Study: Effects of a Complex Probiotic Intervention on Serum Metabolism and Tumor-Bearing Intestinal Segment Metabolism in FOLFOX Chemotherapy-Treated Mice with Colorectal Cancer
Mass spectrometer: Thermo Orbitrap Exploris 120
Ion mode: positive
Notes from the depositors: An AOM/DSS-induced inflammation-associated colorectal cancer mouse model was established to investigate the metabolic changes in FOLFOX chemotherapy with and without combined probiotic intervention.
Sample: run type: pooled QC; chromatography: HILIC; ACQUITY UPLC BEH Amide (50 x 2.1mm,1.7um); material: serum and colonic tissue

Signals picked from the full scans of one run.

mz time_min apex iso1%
500.253 1.83 6.1e5 -
582.376 1.83 5.8e5 -
1004.708 1.83 4.6e5 -
72.081 1.83 3.5e5 -
836.543 1.84 3.0e6 49
987.675 1.84 2.9e6 53
985.657 1.84 1.7e6 56
362.113 1.84 1.2e6 -
97.288 1.84 8.0e5 -
382.258 1.84 5.7e5 -
897.568 1.84 5.7e5 -
588.342 1.84 5.4e5 -
109.575 1.84 5.0e5 -
498.415 1.84 4.8e5 -
834.526 1.84 4.0e5 -
812.542 1.85 3.5e6 52
590.454 1.85 2.6e6 35
717.553 1.85 2.1e6 47
492.367 1.85 1.8e6 29
578.453 1.85 1.6e6 32
878.571 1.85 1.2e6 41
880.587 1.85 1.1e6 -
1073.748 1.85 7.6e5 -
873.570 1.85 6.6e5 -
588.437 1.85 6.2e5 -
810.525 1.85 5.5e5 -
316.248 1.85 5.4e5 -
973.659 1.85 5.0e5 -
689.522 1.85 4.4e5 -
490.293 1.85 4.1e5 -
254.117 1.85 3.5e5 -
130.588 1.85 3.2e5 -
175.119 1.85 3.1e5 -
705.548 1.85 2.7e5 -
790.557 1.86 3.0e6 41
582.424 1.86 2.4e6 30
788.543 1.86 2.0e6 47
472.399 1.86 1.5e6 28
947.645 1.86 9.4e5 -
490.352 1.86 8.8e5 -
840.573 1.86 8.1e5 51
602.350 1.86 7.8e5 -
131.094 1.86 7.8e5 -
1069.715 1.86 6.2e5 -
462.238 1.86 5.5e5 -
576.437 1.86 4.9e5 -
335.221 1.86 4.6e5 -
464.336 1.87 3.6e6 33
1043.701 1.87 3.0e6 46
933.628 1.87 2.4e6 54
534.354 1.87 1.3e6 -
580.409 1.87 1.1e6 -
532.338 1.87 7.8e5 -
552.438 1.87 7.0e5 -
606.369 1.87 5.7e5 -
466.352 1.88 2.6e6 29
353.232 1.88 2.6e6 20
732.395 1.88 2.0e6 43
496.179 1.88 7.8e5 -
386.289 1.88 7.4e5 -
1041.682 1.88 6.2e5 -
558.390 1.88 6.1e5 -
99.091 1.88 5.0e5 -
116.107 1.88 4.3e5 -
409.198 1.88 3.0e5 -
468.368 1.89 3.6e6 30
314.145 1.89 1.2e6 -
327.141 1.89 6.9e5 -
342.177 1.89 6.8e5 -
302.232 1.89 4.4e5 -
237.123 1.90 3.5e6 -
554.392 1.90 2.1e6 35
138.043 1.90 2.0e6 -
506.323 1.90 1.7e6 42
1015.669 1.90 1.7e6 68
302.207 1.90 1.4e6 -
558.295 1.90 1.2e6 -
1031.737 1.90 1.2e6 62
764.420 1.90 1.2e6 -
314.232 1.90 1.1e6 -
438.319 1.90 1.0e6 -
1029.724 1.90 9.9e5 -
83.379 1.90 3.9e5 -
522.393 1.91 3.4e6 44
124.086 1.91 1.3e6 -
786.402 1.91 9.0e5 -
295.165 1.91 8.6e5 -
332.096 1.91 7.7e5 -
384.274 1.91 6.2e5 -
563.246 1.91 5.5e5 -
1018.483 1.91 3.9e5 -
119.035 1.91 3.9e5 -
291.059 1.91 3.4e5 -
504.306 1.93 2.2e6 39
1001.691 1.93 1.9e6 -
963.636 1.93 1.6e6 -
520.279 1.93 1.5e6 -
566.427 1.93 1.1e6 -
127.097 1.93 8.8e5 -
312.216 1.93 7.1e5 -
586.353 1.93 4.0e5 -
171.055 1.93 3.8e5 -
987.675 1.94 2.2e6 69
267.133 1.94 2.1e6 -
516.306 1.94 1.5e6 -
430.353 1.94 1.1e6 -
532.279 1.94 1.0e6 -
275.142 1.95 2.4e6 -
961.658 1.95 2.2e6 -
544.316 1.95 1.5e6 -
285.083 1.95 1.3e6 -
485.235 1.95 1.1e6 -
978.701 1.95 1.1e6 -
170.117 1.95 8.9e5 -
188.128 1.95 8.4e5 -
138.054 1.95 5.0e5 -
577.125 1.95 4.1e5 -
935.646 1.96 2.7e6 -
528.342 1.96 2.1e6 -
492.344 1.96 1.7e6 -
492.249 1.96 1.5e6 -
490.292 1.96 1.3e6 -
377.145 1.96 1.3e6 -
540.412 1.96 9.7e5 -
628.382 1.96 9.5e5 48
973.697 1.96 8.0e5 44
120.591 1.96 8.0e5 -
512.372 1.96 7.8e5 -
516.341 1.96 7.7e5 -
153.040 1.96 7.2e5 -
772.422 1.96 5.3e5 -
556.362 1.96 5.2e5 -
658.410 1.96 3.5e5 -
947.686 1.97 3.3e6 59
476.275 1.97 2.5e6 18
919.611 1.97 2.5e6 45
124.039 1.97 1.5e6 -
560.337 1.97 1.3e6 -
436.281 1.97 1.1e6 -
932.654 1.97 1.0e6 91
945.670 1.97 8.1e5 -
310.201 1.97 6.2e5 -
756.391 1.97 5.9e5 -
448.317 1.97 5.5e5 -
379.295 1.97 4.4e5 -
300.217 1.97 4.1e5 -
788.542 1.97 3.3e5 -
315.134 1.97 2.9e5 -
264.107 1.97 2.9e5 -
518.300 1.98 3.3e6 26
490.327 1.98 3.0e6 23
506.301 1.98 1.7e6 -
402.321 1.98 1.1e6 -
352.115 1.98 3.8e5 -
452.313 1.99 3.2e6 22
288.217 1.99 2.4e6 14
905.636 1.99 1.4e6 -
538.386 1.99 1.0e6 -
128.143 1.99 9.8e5 -
650.395 1.99 8.0e5 71
358.259 1.99 6.7e5 -
486.295 1.99 6.3e5 -
333.221 1.99 2.4e5 -
492.285 2.00 3.1e6 24
478.269 2.00 2.9e6 25
708.394 2.00 2.7e6 34
879.620 2.00 1.3e6 -
380.131 2.00 1.2e6 -
404.142 2.00 9.4e5 19
289.150 2.00 9.4e5 -
422.303 2.00 9.3e5 -
730.376 2.00 6.0e5 -
554.417 2.00 5.8e5 -
474.297 2.00 4.9e5 -
357.117 2.00 4.2e5 -
174.098 2.00 3.8e5 -
538.350 2.00 3.4e5 -
484.277 2.00 3.3e5 -
341.143 2.00 2.4e5 -
127.098 2.01 1.6e6 -
198.062 2.01 1.2e6 -
120.102 2.01 1.0e6 -
672.408 2.01 7.8e5 75
552.402 2.01 6.2e5 -
402.205 2.01 5.9e5 -
460.280 2.01 4.8e5 -
426.261 2.01 4.3e5 -
315.109 2.01 3.6e5 -
500.251 2.01 3.4e5 -
158.012 2.01 3.2e5 -
410.290 2.01 3.0e5 -
536.335 2.01 2.9e5 -
510.246 2.01 2.6e5 -
479.228 2.01 2.6e5 -
426.298 2.02 2.5e6 23
374.229 2.02 4.7e5 -
196.080 2.02 4.5e5 -
172.083 2.02 3.8e5 -
186.112 2.02 3.1e5 -
280.069 2.02 2.8e5 -
343.101 2.02 2.7e5 -
702.435 2.02 2.5e5 68
332.218 2.04 1.3e6 -
526.387 2.04 9.5e5 -
286.201 2.04 8.5e5 16
392.022 2.04 4.2e5 -
382.147 2.04 2.8e5 -
412.282 2.05 2.0e6 19
512.371 2.05 1.2e6 -
258.108 2.05 9.2e5 -
374.290 2.05 6.2e5 -
302.207 2.05 4.8e5 -
184.144 2.05 2.6e5 -
540.366 2.06 1.9e6 29
376.047 2.06 3.4e5 -
100.112 2.06 2.9e5 -
344.243 2.07 2.0e6 18
166.086 2.07 8.4e5 -
70.029 2.07 6.7e5 -
120.055 2.07 5.6e5 -
110.071 2.07 4.2e5 -
385.343 2.07 3.9e5 -
382.259 2.07 2.8e5 -
177.066 2.07 2.4e5 -
274.201 2.08 2.7e6 16
326.148 2.08 1.2e6 -
310.174 2.08 1.1e6 -
383.327 2.08 9.7e5 -
273.048 2.08 8.9e5 12
694.422 2.08 6.9e5 68
304.300 2.08 5.9e5 -
257.074 2.08 5.5e5 -
88.087 2.08 4.8e5 -
699.358 2.08 4.1e5 39
88.050 2.08 4.1e5 -
677.376 2.08 4.0e5 -
457.204 2.08 3.8e5 -
213.160 2.08 3.6e5 -
121.065 2.08 3.6e5 -
138.091 2.08 3.1e5 -
199.108 2.08 2.5e5 -
426.321 2.09 3.0e6 25
152.057 2.09 2.7e6 -
108.055 2.09 2.6e6 6
349.096 2.09 2.5e6 18
160.133 2.09 2.2e6 9
393.225 2.09 1.9e6 23
316.309 2.09 1.7e6 45
274.274 2.09 1.6e6 17
782.570 2.09 1.6e6 45
758.570 2.09 1.3e6 -
810.601 2.09 1.2e6 47
409.199 2.09 8.5e5 26
335.222 2.09 7.2e5 25
784.583 2.09 7.1e5 -
716.435 2.09 6.1e5 72
174.038 2.09 4.6e5 -
834.607 2.09 4.5e5 -
190.012 2.09 4.5e5 -
276.134 2.09 4.5e5 -
123.055 2.09 4.3e5 -
317.211 2.09 4.0e5 -
808.585 2.09 3.8e5 -
345.177 2.09 3.8e5 -
787.605 2.09 3.5e5 -
355.263 2.09 3.4e5 -
373.274 2.09 3.3e5 -
806.570 2.09 3.2e5 -
367.159 2.09 3.1e5 -
512.335 2.10 2.7e6 26
293.059 2.10 2.3e6 12
342.238 2.10 1.0e6 19
331.015 2.10 6.5e5 -
298.114 2.10 6.1e5 -
315.041 2.10 5.0e5 -
113.071 2.10 4.0e5 -
306.146 2.10 3.7e5 -
166.072 2.10 3.6e5 -
146.092 2.10 3.5e5 -
112.058 2.10 3.0e5 -
370.259 2.10 3.0e5 -
532.228 2.10 2.8e5 -
316.042 2.10 2.7e5 -
163.050 2.11 1.3e6 -
97.040 2.11 5.7e5 -
268.104 2.11 5.3e5 -
129.066 2.11 4.9e5 -
113.046 2.11 4.8e5 -
498.320 2.11 4.6e5 -
362.207 2.11 4.3e5 -
87.055 2.11 4.3e5 -
381.311 2.11 3.7e5 -
216.113 2.11 3.3e5 -
306.060 2.11 2.9e5 -
283.090 2.11 2.8e5 -
168.065 2.11 2.4e5 -
127.098 2.13 2.8e6 -
107.049 2.13 7.9e5 -
123.941 2.13 3.9e5 -
162.066 2.13 3.8e5 -
164.082 2.13 2.5e5 -
191.048 2.14 1.1e6 -
107.967 2.14 5.8e5 -
148.039 2.14 5.3e5 -
200.128 2.14 5.1e5 -
194.154 2.14 3.3e5 -
88.076 2.14 2.9e5 -
74.060 2.14 2.6e5 -
298.176 2.14 2.4e5 -
379.295 2.15 1.7e6 -
291.097 2.15 1.4e6 15
345.144 2.15 1.1e6 20
165.066 2.15 1.0e6 -
456.332 2.15 4.8e5 28
346.259 2.15 3.5e5 -
340.137 2.15 3.2e5 -
126.102 2.15 3.0e5 -
81.045 2.15 2.8e5 -
302.196 2.15 2.8e5 -
237.123 2.16 1.4e6 14
171.149 2.16 8.1e5 12
152.070 2.16 7.2e5 -
230.138 2.16 6.3e5 -
272.185 2.16 6.2e5 -
86.096 2.16 5.7e5 -
316.212 2.16 4.5e5 -
302.171 2.16 3.8e5 -
460.363 2.16 3.3e5 -
275.160 2.16 2.5e5 -
330.227 2.17 8.9e5 -
526.387 2.17 8.2e5 -
760.462 2.17 6.9e5 70
329.182 2.17 5.8e5 -
120.080 2.17 5.7e5 -
738.448 2.17 5.5e5 91
360.228 2.17 4.3e5 -
538.387 2.17 4.3e5 -
125.082 2.17 3.7e5 -
512.174 2.18 3.1e6 32
524.371 2.18 2.3e6 34
525.134 2.18 1.5e6 25
782.474 2.18 5.8e5 85
534.155 2.18 5.4e5 32
101.107 2.18 4.1e5 -
326.083 2.18 3.7e5 -
342.060 2.18 3.5e5 -
531.186 2.18 3.3e5 -
458.349 2.18 3.1e5 -
543.350 2.18 2.9e5 -
550.128 2.18 2.5e5 -
202.097 2.19 2.0e6 -
150.077 2.19 1.5e6 -
185.071 2.19 1.3e6 -
582.413 2.19 8.7e5 32
277.154 2.19 7.6e5 -
367.026 2.19 7.5e5 -
357.152 2.19 7.5e5 17
402.285 2.19 6.8e5 -
351.052 2.19 6.3e5 -
318.202 2.19 4.2e5 -
245.090 2.19 3.6e5 -
400.269 2.19 3.4e5 -
113.048 2.19 2.9e5 -
83.060 2.20 2.5e6 5
190.144 2.20 1.1e6 -
141.138 2.20 6.2e5 -
144.065 2.20 4.9e5 -
804.487 2.20 2.9e5 99
498.356 2.22 2.0e6 29
144.138 2.22 1.1e6 11
556.397 2.22 8.0e5 -
180.102 2.22 5.6e5 -
510.356 2.22 4.8e5 -
113.107 2.22 3.7e5 -
324.084 2.22 3.5e5 -
142.086 2.22 3.3e5 -
88.087 2.23 2.5e6 -
102.066 2.23 1.9e6 -
141.113 2.23 9.8e5 -
221.095 2.23 8.5e5 -
97.076 2.23 6.5e5 -
173.139 2.23 4.5e5 -
344.243 2.23 4.5e5 -
258.170 2.24 1.2e6 13
176.139 2.24 9.2e5 -
346.259 2.24 7.7e5 -
248.103 2.24 6.2e5 -
328.212 2.24 3.8e5 -
482.324 2.24 3.7e5 -
332.182 2.24 3.0e5 -
428.301 2.24 2.7e5 -
102.091 2.25 3.2e6 5
190.086 2.25 8.2e5 -
207.113 2.25 7.5e5 16
122.081 2.25 7.2e5 -
149.071 2.25 3.5e5 -
396.176 2.25 3.2e5 -
84.081 2.26 2.2e6 -
129.102 2.26 1.5e6 -
140.118 2.26 7.7e5 -
